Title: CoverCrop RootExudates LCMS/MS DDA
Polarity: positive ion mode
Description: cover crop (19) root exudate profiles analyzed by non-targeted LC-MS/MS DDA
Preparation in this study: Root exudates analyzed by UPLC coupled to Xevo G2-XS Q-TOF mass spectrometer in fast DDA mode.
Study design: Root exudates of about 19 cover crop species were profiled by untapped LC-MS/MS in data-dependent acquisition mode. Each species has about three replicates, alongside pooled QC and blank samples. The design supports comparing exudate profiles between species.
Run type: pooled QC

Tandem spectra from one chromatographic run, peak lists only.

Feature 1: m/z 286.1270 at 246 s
135.082 100
244.134 82
152.081 82
107.053 28
135.056 27
271.143 25
150.092 24
147.054 24
147.062 23
175.085 23
134.059 22
175.097 20
244.148 19
176.088 18
214.088 18
270.130 16
132.086 15
272.146 14
78.051 14
186.096 12
242.123 12
147.082 12

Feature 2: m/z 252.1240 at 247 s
127.074 100
234.189 14
161.061 12
189.063 12
111.083 12
152.107 12
85.052 9
153.093 7
110.095 7
134.098 6
235.188 6
145.067 6
105.070 5
235.177 5
163.080 5
164.112 5
189.052 5
121.070 5
210.186 5
191.073 4
108.088 4
153.048 4

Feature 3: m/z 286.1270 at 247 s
244.132 100
135.083 87
175.089 71
147.055 38
107.057 31
132.081 29
244.155 27
245.143 26
135.056 24
107.049 22
132.090 21
271.134 18
152.080 18
150.093 14
269.132 13
242.162 11
148.046 11
183.075 11
143.090 10
204.107 10
252.110 10
226.113 10

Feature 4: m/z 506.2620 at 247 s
133.088 100
234.162 100
447.196 91
489.097 90
115.094 84
103.046 80
273.190 77
86.100 75
286.022 74
366.209 74
86.065 72
317.131 68
345.137 67
339.147 65
265.021 62
488.307 62
177.097 61
208.107 61
174.149 58
177.121 57
261.140 57
398.213 57

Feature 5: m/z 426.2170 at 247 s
350.086 100
217.172 94
135.083 68
252.127 67
408.241 64
381.122 63
384.236 61
182.122 59
251.130 56
398.235 55
114.070 54
350.240 54
163.118 53
174.150 53
408.224 52
348.145 51
284.077 48
156.141 45
175.107 45
408.278 44
109.071 43
264.128 42

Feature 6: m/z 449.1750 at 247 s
360.184 100
261.134 80
219.110 68
217.108 65
215.097 59
221.099 59
116.108 57
95.089 55
120.085 55
320.144 53
241.102 47
297.147 45
112.110 44
241.153 43
363.039 43
334.084 42
405.191 41
251.086 40
300.177 39
347.150 39
366.410 39
373.199 36

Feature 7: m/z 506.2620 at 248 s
344.165 100
443.189 90
379.179 88
335.200 83
411.671 73
371.156 64
345.064 62
407.283 62
472.099 61
254.089 57
489.301 56
208.092 55
393.203 53
397.227 53
437.924 53
146.088 52
103.047 51
192.167 49
332.135 49
370.155 49
397.256 44
175.133 43

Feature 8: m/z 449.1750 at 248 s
174.147 100
362.936 86
391.201 69
144.110 59
403.142 54
244.137 52
231.080 49
256.029 48
193.067 46
258.135 46
247.194 41
411.190 41
279.164 40
254.063 38
243.105 37
264.101 37
257.162 36
261.141 36
318.147 36
357.088 36
114.095 35
171.116 35

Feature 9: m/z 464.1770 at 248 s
405.130 100
104.104 18
104.110 17
406.130 7
281.138 7
348.164 6
120.090 5
146.982 5
147.087 5
273.176 4

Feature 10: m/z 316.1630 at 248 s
174.093 100
234.112 33
270.209 19
216.098 17
275.137 13
234.123 13
237.137 10
163.051 9
189.099 9
128.112 8
184.142 7
135.084 7
252.197 7
144.107 7
252.182 6
216.069 6
105.068 6
253.203 6
229.100 6
116.109 5
195.124 5
271.099 5

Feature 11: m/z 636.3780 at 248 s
370.249 100
487.190 81
247.192 80
395.164 75
564.227 69
157.096 67
406.234 67
426.127 64
620.328 59
136.082 58
522.610 58
530.211 58
558.651 56
422.104 53
484.188 52
482.204 47
210.127 47
619.201 47
407.196 45
567.205 45
593.263 45
620.268 45

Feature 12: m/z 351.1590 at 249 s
112.113 100
142.099 97
233.091 82
166.052 75
333.224 66
161.066 63
150.056 62
270.146 62
127.080 61
108.080 53
111.081 53
333.210 52
198.073 50
289.221 49
261.103 46
293.133 45
306.209 44
110.029 44
79.056 43
221.140 43
291.212 43
315.184 43

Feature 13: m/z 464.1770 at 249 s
405.127 100
104.110 41
281.148 13
464.170 9
104.117 8
128.073 7
406.145 7
227.088 6
406.126 6
249.171 5
281.132 5
351.104 5
163.054 5
265.140 5
359.119 5
267.091 4
156.113 4
276.121 4

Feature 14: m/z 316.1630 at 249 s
174.095 100
216.110 33
234.115 33
174.085 30
270.217 15
252.192 14
235.126 14
189.091 11
121.027 11
270.205 10
234.106 8
109.032 8
228.142 8
216.097 8
281.139 8
118.082 8
139.058 8
276.121 8
147.104 7
109.067 7
134.102 6
174.118 6

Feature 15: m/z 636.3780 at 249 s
636.373 100
432.203 17
486.244 10
451.223 10
615.746 9
92.062 9
575.262 9
595.990 9
618.291 9
482.290 8
234.114 7
597.623 7
618.323 7
120.081 7
364.203 7
560.692 7
332.107 6
451.133 6
380.171 6
443.099 6
606.336 6
279.097 6

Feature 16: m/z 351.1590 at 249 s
293.144 100
333.177 76
305.239 75
251.103 74
294.178 74
292.153 73
334.209 66
156.108 56
291.129 55
333.216 53
288.203 52
148.071 50
248.175 50
250.077 49
310.137 49
302.962 49
225.039 48
149.038 44
180.152 43
135.089 42
179.080 42
210.089 41

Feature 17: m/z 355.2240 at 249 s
184.131 100
184.140 77
166.124 35
114.089 26
202.150 23
112.114 21
273.188 20
198.091 19
185.130 15
266.216 14
283.121 14
109.103 14
158.100 13
121.099 12
125.097 12
112.080 12
134.101 12
199.132 11
250.216 11
167.112 11
126.132 11
207.164 10

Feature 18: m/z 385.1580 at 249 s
331.252 100
85.036 60
121.104 46
179.080 39
198.088 39
339.221 36
135.082 34
224.136 33
368.209 33
253.148 33
314.674 32
227.073 31
229.129 30
129.099 29
75.071 28
281.212 27
115.078 27
208.070 27
120.069 25
221.149 25
112.959 24
155.072 24

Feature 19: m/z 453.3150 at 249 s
435.338 100
436.203 33
209.169 30
322.255 25
153.091 24
296.187 21
114.093 20
322.241 19
453.309 19
213.030 18
436.177 18
134.068 17
285.129 17
218.138 17
135.081 16
223.128 16
350.169 15
324.167 15
297.061 14
310.672 14
372.191 14
115.089 14

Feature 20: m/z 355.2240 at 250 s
184.138 100
162.133 29
184.127 21
338.250 18
166.123 14
227.187 13
296.169 12
315.170 12
355.225 12
227.174 11
114.091 11
121.097 10
179.107 9
255.053 9
338.088 9
127.044 8
108.084 8
286.164 8
112.112 8
109.067 8
214.149 8
337.227 7

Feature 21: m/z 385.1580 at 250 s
112.113 100
368.246 80
76.079 78
133.105 78
208.080 78
170.156 73
185.141 73
126.056 66
278.099 64
116.104 62
130.076 59
158.036 59
142.940 58
237.092 56
291.070 55
94.072 54
166.125 53
273.056 53
293.175 52
349.209 52
98.061 48
159.152 48

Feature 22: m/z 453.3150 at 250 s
435.343 100
209.170 47
310.095 46
436.346 45
322.252 40
114.100 38
435.327 37
436.295 31
261.033 28
149.026 26
148.113 26
226.160 26
198.118 24
437.157 24
333.192 23
191.073 19
310.123 18
112.080 18
435.197 18
436.322 18
301.092 17
321.209 17

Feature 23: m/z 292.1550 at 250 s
191.132 100
246.185 27
246.196 14
274.179 13
192.132 9
159.081 7
213.095 6
134.099 6
173.094 5

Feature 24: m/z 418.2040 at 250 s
269.142 100
174.148 46
361.170 43
259.135 42
155.112 31
222.018 29
165.096 29
105.071 28
400.236 27
272.097 26
183.113 26
401.188 25
152.078 24
192.158 24
174.161 23
193.090 22
221.105 22
283.029 22
208.129 21
211.107 21
216.143 19
226.146 19

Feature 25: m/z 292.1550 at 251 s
191.132 100
246.187 31
134.098 15
121.090 11
274.185 10
121.035 7
192.131 7
173.097 6
192.144 6
183.080 6
275.176 6
103.032 5
187.077 4
185.093 4
247.194 4
192.101 4
233.091 4

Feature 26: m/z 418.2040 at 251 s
269.145 100
377.130 45
374.250 37
212.133 36
405.093 35
112.116 34
274.184 33
373.236 32
305.155 31
175.084 30
259.106 30
290.148 30
382.231 29
400.224 29
125.098 28
404.246 28
259.086 27
400.176 27
103.056 26
269.163 25
205.120 25
373.209 25

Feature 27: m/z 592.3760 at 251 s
525.292 100
332.131 88
531.175 75
179.048 55
308.089 46
475.265 42
492.290 42
575.297 37
179.070 35
141.054 33
395.230 33
525.309 32
254.134 31
323.130 31
534.307 31
493.378 30
496.695 30
354.206 29
423.214 29
120.064 28
259.064 28
415.245 27

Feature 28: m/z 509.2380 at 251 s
496.316 100
492.306 80
138.089 69
174.145 67
320.187 66
378.138 62
377.660 59
491.236 59
312.093 57
375.178 54
365.169 54
126.130 53
411.215 50
95.087 46
138.099 45
379.109 44
430.209 44
140.116 41
348.085 41
221.078 40
338.176 40
428.248 40

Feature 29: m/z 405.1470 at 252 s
347.169 100
388.254 44
361.146 42
299.207 34
319.152 31
303.158 30
388.185 25
135.119 23
370.171 23
291.181 21
261.041 20
365.154 20
262.100 19
387.251 19
346.221 18
388.215 17
319.135 16
162.116 15
371.156 15
125.095 15
192.152 15
387.120 15

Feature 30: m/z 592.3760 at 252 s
525.290 100
450.201 63
575.304 53
470.208 47
575.342 44
179.080 40
277.115 39
460.274 37
381.226 35
506.166 35
574.314 33
582.151 33
547.284 33
209.089 30
530.251 29
89.065 28
400.032 28
433.219 28
575.096 28
379.119 27
549.284 27
575.411 27

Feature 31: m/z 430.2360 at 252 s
430.238 100
127.073 59
257.132 24
260.834 21
201.116 20
89.059 19
128.079 19
369.125 18
133.085 18
192.172 18
162.104 18
230.086 16
344.172 15
243.156 15
413.257 15
414.214 15
127.083 13
109.066 13
384.225 13
187.109 12
166.050 12
126.060 12

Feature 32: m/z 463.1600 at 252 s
167.158 100
405.183 80
174.150 80
154.094 72
128.075 71
192.165 71
176.078 61
300.150 55
292.158 54
389.128 51
300.099 49
441.191 46
302.145 44
332.358 43
405.197 42
419.281 42
446.171 42
308.127 41
187.060 39
306.142 38
333.196 38
175.161 36

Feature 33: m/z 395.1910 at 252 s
298.169 100
240.003 68
151.072 48
116.113 39
351.190 36
222.085 35
310.024 35
153.075 34
277.118 32
378.233 31
265.987 28
320.245 28
235.154 24
288.203 23
126.132 21
275.175 21
349.173 21
112.111 20
127.082 20
351.224 20
318.255 20
214.101 20

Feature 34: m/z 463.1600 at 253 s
174.151 100
381.186 70
146.122 68
419.157 68
364.216 62
196.140 61
110.075 53
223.151 53
265.079 52
383.268 48
95.082 47
251.141 46
392.216 46
405.233 45
114.090 43
352.202 43
192.141 42
349.260 41
288.169 40
404.270 39
192.165 38
320.138 38

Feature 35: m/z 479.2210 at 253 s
479.215 100
461.264 37
83.088 32
260.144 32
153.093 28
375.230 24
380.141 23
347.168 23
461.226 23
147.087 23
185.132 23
335.168 19
461.284 18
379.173 18
69.076 17
147.103 17
417.209 17
119.074 17
156.106 17
208.144 16
214.207 16
362.113 16

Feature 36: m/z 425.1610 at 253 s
407.202 100
323.183 68
267.123 57
135.078 46
237.129 46
352.200 46
250.124 45
291.156 44
87.048 42
319.122 42
174.108 42
147.118 39
261.137 39
279.168 39
281.101 38
212.129 35
130.051 35
307.122 35
211.075 34
174.146 33
355.075 33
216.146 32

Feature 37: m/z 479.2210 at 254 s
133.067 100
308.115 88
261.182 87
363.175 73
418.209 73
366.179 71
313.168 68
461.258 68
461.182 64
171.083 60
363.106 55
389.085 55
437.312 55
419.163 52
421.212 52
171.107 51
442.208 49
314.215 48
375.110 48
187.028 44
278.184 44
328.159 44

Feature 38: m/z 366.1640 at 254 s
116.108 100
98.101 46
98.095 34
321.150 22
146.047 20
330.247 19
291.125 17
112.123 17
107.084 16
248.104 16
167.114 15
286.118 14
191.158 14
330.213 13
349.150 13
293.112 13
325.125 13
86.101 12
77.041 12
123.043 12
161.097 12
203.114 12

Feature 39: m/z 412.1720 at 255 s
174.150 100
156.140 63
253.212 15
395.171 15
351.218 15
105.035 14
260.100 14
110.102 14
394.267 14
290.158 13
175.151 13
145.061 12
211.146 12
324.183 12
116.105 11
198.055 11
353.271 10
127.073 9
280.155 9
175.159 9
146.109 9
97.065 9

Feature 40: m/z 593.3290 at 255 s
533.268 100
423.171 97
464.161 65
338.239 57
278.074 52
254.116 47
534.230 45
287.165 44
419.182 43
533.175 40
323.138 39
138.133 38
302.041 38
375.128 38
549.247 38
323.211 37
415.179 37
466.138 37
262.153 36
333.207 36
562.222 36
572.723 36

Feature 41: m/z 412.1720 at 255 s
174.149 100
156.139 49
156.132 26
394.190 18
339.176 16
365.155 16
395.141 15
131.089 14
376.214 14
143.072 13
279.087 13
187.077 12
324.259 12
139.074 12
175.152 12
315.213 11
98.100 11
312.098 11
152.113 11
138.136 10
366.198 10
134.119 9

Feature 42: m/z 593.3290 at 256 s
542.537 100
278.166 84
550.209 84
248.163 63
323.142 58
239.039 53
450.190 51
452.801 51
240.779 46
577.261 45
244.175 44
279.091 41
323.158 41
393.221 41
305.192 39
309.038 39
249.140 38
244.120 37
433.248 37
436.220 37
371.182 36
205.103 35

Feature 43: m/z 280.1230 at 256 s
120.081 100
220.134 51
133.102 29
174.130 27
159.107 13
238.143 11
199.087 6
105.069 5
202.054 5
121.089 5
221.138 5
105.075 4

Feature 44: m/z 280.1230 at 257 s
120.081 100
220.134 52
133.102 32
174.129 29
238.143 12
105.071 8
159.104 6
202.051 6
238.152 5
199.087 5

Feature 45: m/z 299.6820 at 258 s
114.092 100
153.099 12
96.081 10
172.119 10
147.083 9
228.172 8
267.144 8
103.064 7
148.122 7
218.127 6
107.060 6
111.043 6
115.094 6
98.102 6
126.090 6
156.107 6
108.088 6
127.082 6
130.059 6
140.111 5
137.088 5
211.883 5

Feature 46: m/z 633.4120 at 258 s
573.362 100
574.356 63
590.390 49
213.133 29
593.056 28
615.322 27
159.133 27
403.817 26
597.287 25
120.081 24
70.066 22
470.162 21
231.088 21
277.165 20
229.171 20
615.667 19
311.116 18
624.214 18
457.740 17
547.233 17
604.669 17
176.112 16

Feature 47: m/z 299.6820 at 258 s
114.089 100
114.098 99
96.082 28
103.062 26
141.116 26
148.126 22
148.120 21
182.150 21
196.173 20
110.058 19
254.164 19
100.073 17
105.068 17
218.116 16
130.069 15
174.100 14
230.162 14
96.076 14
115.091 14
179.073 13
172.970 13
239.111 12

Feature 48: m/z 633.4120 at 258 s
573.386 100
590.399 95
116.116 60
573.364 58
387.221 57
601.255 53
616.364 52
405.161 51
588.306 49
310.115 48
563.303 44
233.062 38
597.321 38
379.281 36
424.925 36
470.215 36
516.594 36
330.046 35
251.067 34
465.026 34
563.278 34
591.274 34

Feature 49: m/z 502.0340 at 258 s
385.974 100
341.986 42
386.979 26
149.023 25
241.998 23
251.990 15
295.975 15
313.989 14
270.001 14
242.013 14
385.993 14
235.986 11
226.012 10
269.990 10
155.107 10
279.974 10
220.957 9
381.749 9
140.072 9
323.982 8
490.267 8
340.111 8

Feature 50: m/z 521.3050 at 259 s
207.068 100
449.301 77
503.222 77
449.317 71
184.086 47
342.087 46
450.313 45
341.146 45
305.160 43
279.033 42
333.133 42
403.197 42
295.093 39
459.294 38
478.271 38
315.092 37
399.050 37
174.148 36
187.147 36
211.151 35
503.279 33
407.294 31

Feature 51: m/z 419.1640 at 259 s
271.162 100
110.100 87
149.024 86
287.144 84
343.791 82
126.095 72
222.128 67
297.146 66
322.151 66
401.284 64
122.056 62
212.134 61
106.071 59
109.066 59
152.080 56
330.133 56
265.164 53
337.145 52
81.074 52
84.045 48
361.176 46
124.082 45

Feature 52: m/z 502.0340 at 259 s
385.974 100
251.992 55
341.977 32
149.020 27
149.029 27
274.168 23
242.005 20
323.978 19
251.983 19
247.101 19
357.020 18
388.155 17
270.007 17
177.116 14
220.962 14
314.985 13
236.000 13
375.215 13
484.298 13
282.100 13
299.130 13
119.055 13

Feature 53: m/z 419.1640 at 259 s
320.709 100
204.982 97
402.203 77
304.204 70
109.007 67
402.234 65
196.069 61
271.158 59
209.059 58
220.138 57
112.118 52
245.121 50
374.209 48
204.148 45
355.174 43
277.219 42
355.255 41
402.224 39
320.150 39
320.172 39
206.118 37
375.197 37

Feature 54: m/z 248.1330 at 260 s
160.111 100
190.084 10
188.145 9
161.117 9
162.126 8
202.167 8
203.169 7
162.134 6
146.095 5
161.127 5
202.155 4

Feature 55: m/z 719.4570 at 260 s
697.891 100
517.291 84
480.126 82
520.718 76
322.147 73
413.110 71
673.230 69
416.136 67
440.091 67
497.185 67
702.395 67
496.148 65
590.211 63
701.333 63
673.331 61
420.158 59
442.015 57
640.221 57
654.338 57
680.592 57
689.177 55
446.250 53

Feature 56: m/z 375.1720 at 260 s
261.132 100
262.133 21
294.194 20
188.119 19
329.198 18
147.048 17
204.983 17
219.159 16
306.687 16
123.086 13
224.127 12
293.143 12
144.053 12
238.157 11
120.084 11
192.168 10
238.146 10
91.053 10
194.119 9
116.080 9
140.078 9
335.110 9

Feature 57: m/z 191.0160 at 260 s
133.012 100
133.019 42
151.059 24
134.020 15
68.985 13
91.058 13
115.009 13
135.088 12
114.095 10
117.081 9
105.069 8
79.056 7
121.063 7
93.075 7
74.051 7
134.102 7
149.031 7
131.073 7
96.083 6
122.085 6
135.017 6
120.083 6

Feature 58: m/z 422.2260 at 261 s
389.191 100
239.230 85
404.209 66
377.113 65
386.267 65
380.954 63
123.081 62
127.092 60
348.224 60
198.118 55
157.102 52
405.203 51
395.267 49
365.126 49
116.109 48
344.747 45
137.110 44
191.995 44
192.145 44
372.203 44
149.023 43
190.071 43

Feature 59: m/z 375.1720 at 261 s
261.132 100
262.134 16
149.024 14
266.142 12
224.123 11
120.080 11
244.151 10
224.134 9
204.987 9
160.991 8
345.179 7
325.013 7
311.995 7
167.114 7
352.998 6
204.978 6
229.028 6
210.150 6
230.162 6
234.119 5
206.116 5
339.172 5

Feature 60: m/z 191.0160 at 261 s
133.014 100
91.059 18
147.046 17
81.064 16
93.079 15
134.014 14
105.072 14
151.054 13
131.073 13
129.069 11
116.012 10
128.063 9
68.980 8
177.091 8
117.077 8
115.004 7
130.081 7
105.067 7
68.986 7
174.163 7
151.066 7
56.974 6

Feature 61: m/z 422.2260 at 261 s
363.161 100
405.120 94
220.108 91
174.155 55
281.099 52
377.196 51
364.141 48
224.175 47
229.079 46
266.176 46
317.087 46
136.017 45
224.110 45
206.115 44
149.129 43
234.150 43
334.218 43
288.124 42
318.218 42
271.998 40
217.002 39
240.106 39

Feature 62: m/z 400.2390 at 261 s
114.094 100
255.077 33
400.239 27
70.071 21
339.005 20
123.079 18
166.085 18
108.084 17
81.070 16
195.044 15
383.271 15
107.087 15
109.072 15
383.209 14
111.081 13
383.135 13
102.063 13
227.138 12
218.125 12
137.086 12
170.105 12
287.060 12

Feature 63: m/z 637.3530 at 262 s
492.140 100
518.095 79
570.334 76
313.195 54
218.167 53
266.146 53
177.083 41
207.057 41
266.120 40
317.112 40
403.178 37
537.357 37
562.297 37
193.103 35
365.204 35
533.154 35
200.046 34
283.166 34
333.116 34
530.777 34
536.371 34
181.021 33
